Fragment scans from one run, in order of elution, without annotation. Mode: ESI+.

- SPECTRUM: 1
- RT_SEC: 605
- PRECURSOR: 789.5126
ProductMz	I(rel)
139.1150	295
158.9600	263
211.1457	307
226.9527	391
267.0550	288
298.0257	340
313.2726	359
400.8073	282
430.9264	340
435.2838	275
491.2654	999
495.2971	442
496.5822	295
497.3075	525
533.2795	371
535.2939	301
543.2885	403
716.6298	340
732.5090	282
787.4939	455
787.5985	282
789.5095	993

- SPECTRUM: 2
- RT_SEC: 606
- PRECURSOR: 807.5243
ProductMz	I(rel)
226.9518	77
305.2463	40
493.2831	43
497.3064	67
498.3086	50
523.3246	41
569.3253	65
595.3408	40
597.3686	53
639.3646	52
680.4345	46
681.4202	61
682.4218	51
719.4343	40
721.4562	84
722.4551	40
761.4785	141
762.4807	62
789.5196	46
790.5153	48
805.4984	186
807.5219	999

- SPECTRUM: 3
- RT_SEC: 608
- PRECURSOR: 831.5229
ProductMz	I(rel)
226.9523	44
301.0880	115
315.1092	47
359.2107	45
387.1283	41
488.2383	45
495.2955	44
497.3025	85
529.2422	43
557.2813	41
570.3414	46
703.4341	163
704.4406	58
705.4216	52
745.4678	46
785.4789	375
786.4789	114
787.4805	80
788.4856	44
814.5149	53
829.5042	41
831.5215	999

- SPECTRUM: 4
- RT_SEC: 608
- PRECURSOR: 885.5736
ProductMz	I(rel)
226.9537	30
228.1079	31
260.9811	34
291.9880	34
301.1426	49
365.1612	31
410.4741	66
411.4742	33
413.2651	276
414.2695	217
415.2787	38
494.5658	181
495.2984	999
495.5675	124
496.3032	330
496.5762	44
497.3064	58
498.3129	34
821.5909	43
881.5716	49
882.6097	46
883.5456	59

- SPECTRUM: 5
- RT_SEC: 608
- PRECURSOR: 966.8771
ProductMz	I(rel)
226.9509	26
259.0827	43
352.8976	28
379.1596	27
450.1148	27
473.3241	28
492.5425	39
494.3968	28
494.5652	595
495.2974	999
495.5630	201
496.3011	270
496.4174	26
496.5664	39
497.3040	102
497.5669	26
536.3544	26
605.2822	33
785.5009	25
786.4803	34
831.5244	34
852.7999	26

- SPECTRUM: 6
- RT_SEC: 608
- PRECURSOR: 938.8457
ProductMz	I(rel)
147.1164	54
158.9621	59
216.9308	68
226.9516	247
243.9384	61
362.9207	87
364.1008	62
430.9125	86
460.2164	54
465.2169	65
466.5321	999
467.5382	300
468.5422	86
469.5392	54
661.2282	55
665.4059	63
715.3977	62
807.5154	85
831.5624	66
850.7146	63
903.9958	59
938.8516	140

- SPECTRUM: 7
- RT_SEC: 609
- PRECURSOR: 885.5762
ProductMz	I(rel)
189.0174	36
301.1332	29
410.4678	51
411.4649	32
413.2650	310
414.2705	122
415.2738	35
431.2893	25
437.1722	26
475.0911	33
494.5663	182
495.1809	27
495.2990	999
495.5678	74
496.2980	297
497.3036	104
498.3080	34
536.3225	34
815.5276	40
816.5293	33
883.5597	25
885.5687	81

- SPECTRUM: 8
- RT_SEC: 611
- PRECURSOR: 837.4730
ProductMz	I(rel)
115.0367	26
226.9501	41
307.2228	28
413.2653	372
414.2651	88
451.3760	230
452.3806	36
491.2640	181
492.2577	47
493.2693	29
519.2890	72
559.2891	37
603.2874	26
769.4855	999
770.4887	420
771.4903	128
772.4960	35
788.4778	27
791.4663	54
792.4708	38
834.5341	48
837.4666	31

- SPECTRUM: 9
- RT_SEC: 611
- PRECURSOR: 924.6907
ProductMz	I(rel)
174.9354	33
184.0056	34
414.2609	35
451.3748	309
452.3770	87
463.4981	37
494.5557	32
495.2996	999
495.3865	39
496.3033	248
496.8349	33
497.3057	90
537.3211	34
537.6345	34
677.9850	32
699.3339	34
710.4677	34
769.4785	44
811.5013	37
922.0017	252
922.1389	45
923.0134	61

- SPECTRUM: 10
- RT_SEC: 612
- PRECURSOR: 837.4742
ProductMz	I(rel)
226.9504	52
243.0863	28
286.1984	35
299.0746	52
307.2280	36
323.1962	34
413.2654	179
414.2693	31
451.3741	165
452.3741	44
491.2627	124
492.2526	48
519.2953	63
520.2939	52
769.4847	999
770.4890	514
771.4911	211
772.5010	63
791.4689	72
792.4792	36
833.5410	69
834.5312	48

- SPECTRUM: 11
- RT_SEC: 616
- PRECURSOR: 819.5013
ProductMz	I(rel)
131.0884	101
133.0968	65
135.0881	67
222.1034	71
243.0804	101
253.1288	83
321.0160	77
382.2672	73
447.9143	67
495.3002	85
495.8372	86
512.9340	80
515.2580	73
517.2758	144
543.2897	362
544.3019	129
598.3454	68
802.4890	71
815.5231	381
816.5292	384
817.5461	154
819.5038	999

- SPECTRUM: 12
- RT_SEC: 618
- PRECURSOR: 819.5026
ProductMz	I(rel)
185.0448	33
226.9559	27
268.2209	22
306.1342	19
339.2886	40
432.1464	20
495.3022	34
497.3019	29
517.2762	133
518.2806	45
519.2787	39
521.3151	26
543.2922	185
544.2925	60
545.2980	23
559.2916	26
624.3759	20
638.4874	23
815.5269	93
816.5296	127
817.5356	52
819.5034	999

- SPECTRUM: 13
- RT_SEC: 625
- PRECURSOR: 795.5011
ProductMz	I(rel)
112.9584	48
158.9640	52
252.9673	51
253.8752	48
283.1562	49
362.2847	50
493.2788	53
517.2781	102
517.3116	51
518.1262	73
519.0961	55
519.2868	144
520.3032	51
521.1978	49
524.8405	78
566.8912	63
592.8143	77
637.8715	58
791.5189	78
792.5336	55
793.5330	61
795.5001	999

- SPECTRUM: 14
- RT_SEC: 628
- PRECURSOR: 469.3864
ProductMz	I(rel)
116.0494	44
161.8159	33
172.1162	76
175.1489	37
195.1246	38
211.1979	44
215.2579	34
219.2682	48
295.2352	38
296.3447	48
352.8945	27
369.3579	36
374.2972	35
454.8155	36
465.8410	37
466.3352	35
466.5336	477
467.0145	33
467.3531	43
467.5372	222
469.3878	999

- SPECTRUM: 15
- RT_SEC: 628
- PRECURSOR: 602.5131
ProductMz	I(rel)
118.1226	87
135.0072	72
206.9016	68
226.9522	141
227.9464	70
243.1689	94
284.8081	74
329.1192	66
332.8233	68
361.3614	74
362.2473	66
362.9263	58
417.1482	79
438.3540	75
451.3374	83
498.9182	66
561.3186	66
585.0711	68
599.4042	64
600.4962	128
600.6754	74
602.5096	999

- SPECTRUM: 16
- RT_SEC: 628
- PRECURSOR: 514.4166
ProductMz	I(rel)
184.8884	128
226.9513	309
247.7933	181
268.8210	153
308.8936	128
323.2386	160
453.7889	277
457.9619	142
471.1078	316
472.1183	156
473.0982	114
482.3034	149
486.8291	131
490.5470	142
511.3279	206
511.5827	217
512.1279	142
512.4072	131
512.8344	164
514.4174	999

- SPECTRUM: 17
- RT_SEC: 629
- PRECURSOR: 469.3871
ProductMz	I(rel)
116.0562	25
172.1138	112
172.1535	25
200.9514	35
213.0267	25
242.2941	28
254.1367	32
285.0314	24
286.0319	54
313.2754	26
339.2990	30
386.7082	27
390.4274	28
438.7577	25
466.3087	24
466.5354	507
466.8266	71
467.3028	34
467.3752	31
467.5358	385
467.7890	32
469.3857	999

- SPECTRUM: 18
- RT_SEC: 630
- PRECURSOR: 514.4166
ProductMz	I(rel)
171.1418	198
172.1170	187
176.9338	140
181.2084	158
226.9476	165
242.0370	136
250.1168	162
260.8948	165
283.8029	136
312.8387	140
453.7886	165
471.7856	154
483.8075	173
490.8020	268
494.7430	147
504.8477	140
510.3407	151
511.5880	272
511.8165	165
512.3360	228
512.5172	143
514.4162	999

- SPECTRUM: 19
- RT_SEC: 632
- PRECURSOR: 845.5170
ProductMz	I(rel)
145.1014	51
160.9689	50
226.9515	270
240.9918	55
244.9660	65
334.2481	54
362.9272	66
376.2558	50
450.3188	51
525.2957	61
543.2957	179
544.2797	60
678.7351	50
684.6019	50
755.6910	56
800.8890	50
824.0518	77
840.0634	50
841.5480	199
842.5440	225
843.5809	110
845.5173	999

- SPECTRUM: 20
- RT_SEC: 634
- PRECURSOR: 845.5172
ProductMz	I(rel)
129.0750	66
147.1120	51
183.1185	53
217.1073	58
286.0439	55
332.1336	47
508.5726	116
509.5826	146
517.2828	49
538.9125	47
543.2931	505
543.3572	57
543.5706	75
544.3021	162
546.3304	48
719.3925	51
803.1605	54
818.5532	51
841.5420	153
842.5431	88
843.5430	82
845.5200	999

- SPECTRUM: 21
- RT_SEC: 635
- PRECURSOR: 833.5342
ProductMz	I(rel)
158.9645	141
226.9523	501
315.1244	105
362.9407	105
494.5657	999
494.6586	155
495.5765	713
497.3088	222
566.9052	141
625.3586	230
627.3499	121
663.4030	205
664.4192	119
665.3837	119
666.3937	109
717.4544	113
733.4523	105
745.4667	191
746.4524	171
747.4943	109
831.5279	580
833.5330	538

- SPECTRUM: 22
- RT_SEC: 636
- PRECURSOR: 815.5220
ProductMz	I(rel)
185.0385	93
201.0405	83
215.1762	85
226.9535	165
259.0798	130
315.1562	87
390.8488	85
415.7996	100
491.2657	156
501.3458	102
611.3612	91
745.4838	999
746.4946	337
746.6035	89
747.4874	232
748.4772	106
749.4938	96
755.4230	95
767.5112	87
768.4985	85
800.5118	85
815.5295	400

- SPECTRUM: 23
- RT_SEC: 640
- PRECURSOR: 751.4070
ProductMz	I(rel)
158.9662	160
161.0446	114
200.9558	118
226.9530	306
442.0619	107
494.5622	146
508.5577	116
610.4608	98
613.5134	116
627.4493	114
693.3472	133
709.3807	999
710.3812	579
711.3876	579
712.3848	175
713.3856	173
742.1613	101
747.4701	116
747.5156	144
747.8944	105
748.4942	98
748.8487	144

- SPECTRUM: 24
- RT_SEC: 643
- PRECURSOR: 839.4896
ProductMz	I(rel)
97.0261	36
201.0345	38
226.9496	184
299.0698	40
491.2613	58
493.2806	47
494.2810	50
519.2872	64
521.3105	43
634.8730	40
702.8708	82
771.0428	45
771.4998	999
772.5056	556
773.5098	193
774.5054	38
775.5135	38
793.4738	101
794.4810	41
816.0370	46
837.4833	40
837.5247	75

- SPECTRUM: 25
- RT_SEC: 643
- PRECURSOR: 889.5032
ProductMz	I(rel)
251.0114	84
278.9551	79
301.1119	87
333.1169	84
348.2103	102
358.9547	80
377.3503	85
434.2375	75
495.5709	90
496.5683	90
519.2928	143
543.2934	258
659.4595	82
754.7327	90
817.6240	77
821.5148	999
822.5175	574
823.5230	191
824.5219	178
843.4943	85
887.5801	87
889.5008	111

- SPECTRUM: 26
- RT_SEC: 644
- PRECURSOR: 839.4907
ProductMz	I(rel)
158.9676	46
226.9515	112
259.0804	47
430.9113	55
491.2623	113
492.2722	49
493.2721	73
519.2980	44
521.3077	40
566.8836	76
634.8735	33
702.8639	51
762.4960	28
771.5012	999
772.5056	458
773.5115	126
774.5129	32
793.4805	87
794.4706	29
836.5557	35
837.5366	40
839.4991	36

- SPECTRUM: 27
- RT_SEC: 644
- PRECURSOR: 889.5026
ProductMz	I(rel)
139.1150	76
244.9255	100
296.1151	86
301.0260	84
346.2600	84
409.2654	106
414.7815	86
438.4997	133
447.9019	94
494.5918	194
519.2999	78
522.5895	78
544.2981	129
558.8455	82
559.2737	107
804.8366	86
821.5156	999
822.5180	432
823.5178	119
842.7768	80
843.4471	80
885.5661	106

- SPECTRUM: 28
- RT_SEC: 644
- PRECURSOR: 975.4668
ProductMz	I(rel)
226.9505	555
259.0754	109
320.8597	104
359.2532	123
362.9284	368
430.9206	141
467.5493	102
481.5473	104
491.2733	176
492.2542	111
494.5708	153
531.2516	148
561.2971	155
702.8703	328
771.5023	999
772.5061	421
773.5084	328
793.4947	153
795.4774	106
838.8309	178
929.4672	187
930.4553	123

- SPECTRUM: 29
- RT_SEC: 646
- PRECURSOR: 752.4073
ProductMz	I(rel)
131.0841	58
135.1158	58
162.9088	59
195.1411	55
387.2107	55
487.1774	77
495.5557	100
521.2266	82
588.4722	69
588.5128	58
653.3115	101
693.3500	77
694.3505	58
709.3789	999
710.2274	62
710.3848	803
711.3784	697
712.3782	318
713.3704	103
714.4360	59
732.5086	57
749.5135	95

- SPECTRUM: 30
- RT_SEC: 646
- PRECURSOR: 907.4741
ProductMz	I(rel)
158.9620	55
200.9556	54
226.9511	250
226.9795	60
232.9220	64
245.1091	54
294.2751	64
362.9290	84
403.3232	75
412.4456	52
494.5594	135
519.3068	74
631.3436	58
634.8691	126
637.4343	58
767.4939	53
770.8571	117
771.5004	999
772.5065	226
773.5145	130
827.7002	55
904.5782	73

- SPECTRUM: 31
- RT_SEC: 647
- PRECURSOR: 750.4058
ProductMz	I(rel)
226.9507	65
263.1824	31
269.0982	30
311.2252	34
336.0662	30
441.2839	35
494.5605	56
508.6115	30
693.3477	56
695.3459	71
709.3794	999
709.5320	33
710.3818	461
711.2427	30
711.3790	607
712.3809	227
713.3935	58
714.5587	38
746.4846	49
746.8464	58
747.3266	35
747.5016	57

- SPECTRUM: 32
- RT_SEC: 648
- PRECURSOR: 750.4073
ProductMz	I(rel)
226.9507	49
277.2266	32
279.0888	37
308.2342	30
365.0979	32
447.9150	64
448.1551	34
586.5238	33
605.4754	32
693.3444	61
709.3812	999
709.5280	33
710.3849	516
711.3801	695
711.5885	32
712.3828	318
713.3719	36
713.4958	33
714.2456	34
746.8480	94
747.8460	45
750.4155	72

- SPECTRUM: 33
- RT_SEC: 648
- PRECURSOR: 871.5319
ProductMz	I(rel)
143.0488	45
158.9602	104
160.0662	49
226.9510	87
240.9951	56
362.9236	52
388.8567	52
430.9217	109
494.5762	58
498.9087	84
524.8446	52
543.2906	322
544.2993	61
566.8875	78
569.3128	202
703.4622	49
704.6451	53
732.4667	48
748.6011	47
829.1566	49
867.6358	54
871.5331	999

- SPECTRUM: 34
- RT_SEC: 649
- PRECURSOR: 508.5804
ProductMz	I(rel)
102.0858	10
142.9364	11
158.9644	24
222.8219	10
226.9475	14
254.2817	11
256.2624	43
256.3036	12
257.2814	22
270.3145	23
284.2939	28
308.1186	11
334.8377	10
368.3868	12
473.7957	10
481.3856	10
486.0080	11
506.3114	12
506.3500	11
506.5394	11
506.5706	20
508.5807	999

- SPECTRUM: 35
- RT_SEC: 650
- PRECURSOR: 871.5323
ProductMz	I(rel)
121.1068	48
164.9219	56
175.1435	56
177.1325	62
226.9506	136
243.0797	75
362.9295	71
385.2823	55
430.9147	122
438.5048	49
498.9020	46
543.2935	356
544.3004	104
545.1307	46
545.3030	71
569.3137	61
697.8139	49
710.4202	49
737.0192	46
755.3625	54
827.2426	49
871.5353	999

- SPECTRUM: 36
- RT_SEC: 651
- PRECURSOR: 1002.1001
ProductMz	I(rel)
226.9542	227
261.0847	59
268.9513	60
286.1853	73
320.8655	112
345.2237	60
354.7929	69
384.2388	60
483.0945	56
494.5652	999
495.5689	461
496.5687	127
519.2893	85
770.8482	56
771.4805	79
771.5218	101
798.5292	89
864.7587	79
871.5153	73
883.8613	65
890.9047	65
948.6513	73

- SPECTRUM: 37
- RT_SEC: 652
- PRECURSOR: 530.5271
ProductMz	I(rel)
111.1216	26
158.9606	29
201.0773	28
218.9740	30
226.9533	322
254.1435	26
255.0835	30
260.2398	24
308.8893	29
345.1723	33
362.9286	33
379.9054	25
387.7546	26
396.9083	29
398.3569	36
430.9205	38
461.3032	28
508.5312	26
513.0925	25
527.3325	34
528.5464	45
530.5276	999

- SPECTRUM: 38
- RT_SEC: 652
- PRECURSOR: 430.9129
ProductMz	I(rel)
135.1160	74
158.9659	201
184.8966	71
206.0009	80
225.8299	86
226.9518	999
227.9541	49
252.8793	63
294.9370	96
320.8599	102
327.2480	61
351.2296	72
362.9142	52
384.3914	63
387.2883	57
428.3024	61
428.3444	64
428.3979	55
429.3347	49

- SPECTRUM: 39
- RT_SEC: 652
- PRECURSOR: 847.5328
ProductMz	I(rel)
107.0865	53
119.0959	47
149.0910	46
226.9574	82
243.0866	45
252.8664	49
316.2455	49
320.7494	55
361.2703	52
420.8925	52
430.9145	47
435.2718	46
439.4967	58
543.2912	261
543.5015	48
544.2968	92
545.3129	184
546.3077	60
597.3340	45
777.5631	55
796.7832	54
847.5338	999

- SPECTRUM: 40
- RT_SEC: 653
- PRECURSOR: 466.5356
ProductMz	I(rel)
158.9657	42
182.9544	59
224.0270	82
242.2945	63
243.2962	70
244.3031	56
293.1840	66
329.1410	56
350.8120	74
362.9523	52
422.4455	74
424.2351	59
463.7902	66
464.5185	145
466.5330	999

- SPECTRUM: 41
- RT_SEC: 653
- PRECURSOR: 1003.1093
ProductMz	I(rel)
177.1274	87
184.8897	71
226.9499	363
234.1603	77
321.8518	73
362.9216	69
363.1875	78
444.8243	96
478.2950	71
487.1456	77
494.5695	999
495.5682	242
496.5810	116
499.3942	73
508.5417	93
634.8802	109
702.8703	157
734.8009	69
814.5386	84
821.6309	71
871.5388	103
936.2916	85

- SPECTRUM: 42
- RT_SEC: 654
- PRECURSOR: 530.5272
ProductMz	I(rel)
158.9643	63
165.0214	36
226.9516	195
254.0762	36
263.2595	36
315.1626	34
352.3449	34
362.9552	33
393.8165	37
487.3716	41
492.0238	49
518.3658	45
527.3266	33
528.5452	24
530.5255	999

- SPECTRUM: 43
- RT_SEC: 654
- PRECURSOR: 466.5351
ProductMz	I(rel)
226.9478	66
243.9604	138
265.9662	66
285.8214	69
312.0891	64
350.8223	76
353.2720	73
421.8106	66
430.9175	112
464.2691	80
464.5187	188
464.6681	69
466.5315	999

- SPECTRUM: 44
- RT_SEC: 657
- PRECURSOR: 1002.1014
ProductMz	I(rel)
226.9520	256
320.8702	90
341.1826	57
410.9314	58
466.9969	61
494.5652	999
495.5700	340
496.5755	294
498.9089	60
508.5665	67
522.6257	58
560.7666	72
567.8870	67
569.3298	77
579.4708	64
583.4783	58
664.8531	61
772.1881	60
797.5141	75
938.5847	74
998.7161	58
999.6472	82

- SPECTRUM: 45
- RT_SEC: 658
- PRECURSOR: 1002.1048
ProductMz	I(rel)
226.9501	130
243.9489	46
336.9176	42
341.2091	39
362.9306	80
430.9126	42
446.8799	44
457.8605	39
494.5666	999
495.5670	274
496.5677	94
508.5543	38
522.6017	56
524.8220	52
529.4240	40
584.3453	39
659.3469	43
693.8044	45
749.2828	41
796.9021	42
797.5221	72
955.4948	39

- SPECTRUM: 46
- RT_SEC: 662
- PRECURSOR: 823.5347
ProductMz	I(rel)
226.9508	185
313.2720	75
335.2529	85
341.1935	78
349.2959	110
362.9240	105
394.2437	71
424.0172	81
430.9123	75
469.2739	70
513.0151	88
519.2943	100
545.2991	88
547.3103	80
549.0363	70
685.4505	70
692.7336	128
809.5125	71
810.7984	83
821.5333	105
821.5983	111
823.5336	999

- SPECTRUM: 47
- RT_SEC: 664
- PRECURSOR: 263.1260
ProductMz	I(rel)
129.9879	78
135.0580	85
183.8329	67
195.9566	59
198.9603	64
215.8861	66
219.2091	74
221.1583	56
242.8646	62
245.8795	61
261.1326	561
263.1245	999

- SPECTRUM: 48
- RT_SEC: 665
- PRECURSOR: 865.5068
ProductMz	I(rel)
147.1163	84
185.0432	82
185.1001	91
190.1160	80
218.9198	76
226.9524	187
311.2629	87
311.9234	93
322.7724	93
447.3446	80
456.8493	95
493.8834	84
494.5697	192
495.2871	134
543.2935	332
544.2946	119
660.8032	87
728.7828	91
785.3882	107
797.5144	999
798.5154	581
799.5254	280

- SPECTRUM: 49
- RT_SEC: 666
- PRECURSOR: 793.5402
ProductMz	I(rel)
97.0671	170
134.1064	180
175.1140	188
291.2334	177
359.2603	234
387.3333	177
493.2850	198
495.2941	400
496.2889	191
508.5435	202
509.5450	198
543.2893	999
544.2919	671
545.3029	180
551.7897	166
708.3612	166
709.3726	386
711.3963	184
712.3768	285
713.3844	180
791.5303	180
793.5441	281

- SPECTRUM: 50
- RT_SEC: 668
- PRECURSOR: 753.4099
ProductMz	I(rel)
693.3497	46
694.3511	27
695.3550	24
709.3813	999
710.3849	634
711.3815	942
712.3825	413
713.3859	78
714.3826	28
749.5076	29
750.4044	25
750.5190	32
751.5220	31

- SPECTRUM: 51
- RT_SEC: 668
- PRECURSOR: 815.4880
ProductMz	I(rel)
158.9632	85
223.1311	61
226.9526	102
285.1426	58
294.9348	82
323.1956	104
469.2771	159
470.2753	66
493.2786	70
519.2916	144
561.3009	97
681.0811	65
747.0876	66
747.5004	999
748.5038	497
749.5151	207
750.5020	72
769.4578	62
769.4982	146
812.5551	80
813.5033	65
813.5579	58

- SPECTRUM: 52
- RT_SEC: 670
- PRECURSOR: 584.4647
ProductMz	I(rel)
107.9718	78
135.0765	58
158.9655	159
174.9354	63
200.9556	67
226.9514	61
243.9544	59
254.2903	82
285.2498	70
298.3073	66
311.2988	59
380.8947	76
431.0873	66
432.2741	76
446.8996	67
447.9110	73
542.4107	59
544.6147	67
548.3461	69
581.6226	63
582.5933	70
584.4667	999

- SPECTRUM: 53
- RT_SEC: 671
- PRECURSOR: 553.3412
ProductMz	I(rel)
158.9608	39
254.2506	39
254.2772	43
255.2321	44
270.2710	32
282.3148	40
295.2485	43
298.3447	34
352.9016	35
385.1577	55
441.2135	123
442.2138	75
447.9009	32
497.2776	999
498.2829	376
498.4173	33
499.2877	96
500.3004	33
508.5368	99
509.5466	84
550.6231	45
551.8286	34

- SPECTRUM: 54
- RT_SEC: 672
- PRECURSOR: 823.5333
ProductMz	I(rel)
123.0794	12
161.1296	15
171.1262	11
226.9492	17
243.0800	19
273.1913	12
319.2154	11
331.2887	11
359.2588	11
362.9630	12
519.2865	11
521.3069	119
522.3155	40
525.3316	12
543.2915	148
544.2961	38
545.3019	23
602.3000	11
811.0984	12
813.0892	11
819.5128	11
823.5327	999

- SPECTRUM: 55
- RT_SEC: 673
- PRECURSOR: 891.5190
ProductMz	I(rel)
147.0636	58
158.9599	59
226.9537	119
243.9388	59
293.1664	58
333.1497	75
414.7811	62
430.9178	71
451.2480	59
464.9816	68
467.2590	67
494.5677	58
495.5670	98
522.5344	74
543.2774	82
545.2985	71
688.4131	65
759.0916	75
823.5295	999
824.5339	516
825.5317	351
845.5062	97

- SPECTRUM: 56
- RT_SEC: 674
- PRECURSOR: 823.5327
ProductMz	I(rel)
117.0715	30
137.1291	27
190.1001	34
201.0781	29
226.9520	54
243.0853	32
243.9514	27
246.0484	26
263.2276	28
337.2822	42
339.2773	29
414.7895	26
521.3079	167
522.3207	113
543.2921	212
544.2980	93
545.3076	26
558.7371	27
594.7047	27
629.6996	30
821.5789	29
823.5320	999

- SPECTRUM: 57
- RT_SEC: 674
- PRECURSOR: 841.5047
ProductMz	I(rel)
226.9552	131
297.1913	38
299.0741	31
337.2786	32
362.9216	51
362.9490	43
493.2781	152
494.2832	55
494.3671	32
495.2955	37
521.3088	87
522.3102	53
566.8894	51
702.8723	38
773.5159	999
774.5209	543
775.5233	101
795.5027	107
838.5120	33
838.5658	40
839.4993	40
841.5159	65

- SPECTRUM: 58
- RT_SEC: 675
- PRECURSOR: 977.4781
ProductMz	I(rel)
146.1167	129
164.9245	92
166.0664	110
226.9508	598
249.1642	96
351.2367	100
362.9265	108
493.2680	135
521.3162	114
566.9020	85
705.5480	98
773.5162	999
774.5168	356
775.5065	200
776.5303	117
796.4938	92
814.4865	94
896.4619	94
931.4722	335
932.4719	166
933.5216	106
974.6937	108

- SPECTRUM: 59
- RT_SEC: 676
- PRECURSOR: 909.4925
ProductMz	I(rel)
107.9636	82
164.9195	110
210.9290	78
219.0767	73
226.9520	131
312.3008	76
362.9211	112
363.9312	82
417.2336	90
493.2737	102
494.5632	80
605.3969	73
634.8716	170
702.8588	92
770.8573	104
773.5164	999
774.5229	440
775.5323	87
776.5232	93
824.5664	75
861.5765	87
864.8121	73

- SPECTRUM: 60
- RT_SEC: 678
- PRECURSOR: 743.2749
ProductMz	I(rel)
164.9237	515
183.0646	276
226.9557	264
227.9612	276
241.0690	302
300.8982	251
308.2361	258
309.1991	264
336.1975	239
355.1680	264
433.2184	276
491.2601	999
495.2950	302
497.3077	685
519.3035	302
540.8871	245
608.8685	346
708.9675	239
739.5718	264
740.7034	333
741.5433	239
741.6761	258

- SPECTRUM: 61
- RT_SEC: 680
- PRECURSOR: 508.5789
ProductMz	I(rel)
166.1615	14
255.7484	13
256.2633	48
256.2976	17
257.2625	21
265.9604	13
270.3121	14
284.2949	51
286.2934	14
300.0637	14
302.1843	17
312.3221	14
332.2501	15
374.8984	14
375.9512	13
395.2211	13
464.8453	15
469.8191	16
480.2079	16
505.3452	13
506.5695	20
508.5798	999

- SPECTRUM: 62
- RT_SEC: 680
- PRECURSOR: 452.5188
ProductMz	I(rel)
133.0649	62
149.9087	58
180.9838	64
202.2220	64
208.1834	52
213.9781	69
214.2548	71
237.1423	55
242.2760	52
243.2932	68
256.2834	53
261.0318	52
311.1730	58
316.8654	82
373.1701	64
386.9869	52
404.3259	52
450.4064	56
452.5191	999

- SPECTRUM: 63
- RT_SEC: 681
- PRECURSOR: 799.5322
ProductMz	I(rel)
141.0657	68
158.9649	97
226.9494	287
235.0933	78
235.1330	64
248.1508	64
282.0626	64
286.8257	68
312.2693	67
337.2754	106
362.9308	90
362.9866	62
367.2299	120
494.5802	67
498.9030	75
519.2897	97
520.3154	81
521.3133	122
725.7545	64
736.5124	100
797.5225	90
799.5355	999

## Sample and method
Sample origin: Cyanobacteria
Mass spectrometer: maXis
Preparation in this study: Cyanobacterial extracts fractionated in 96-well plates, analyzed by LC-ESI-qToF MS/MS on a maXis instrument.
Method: LC-ESI-qToF MS/MS, maXis
Study: Cyanobacteria
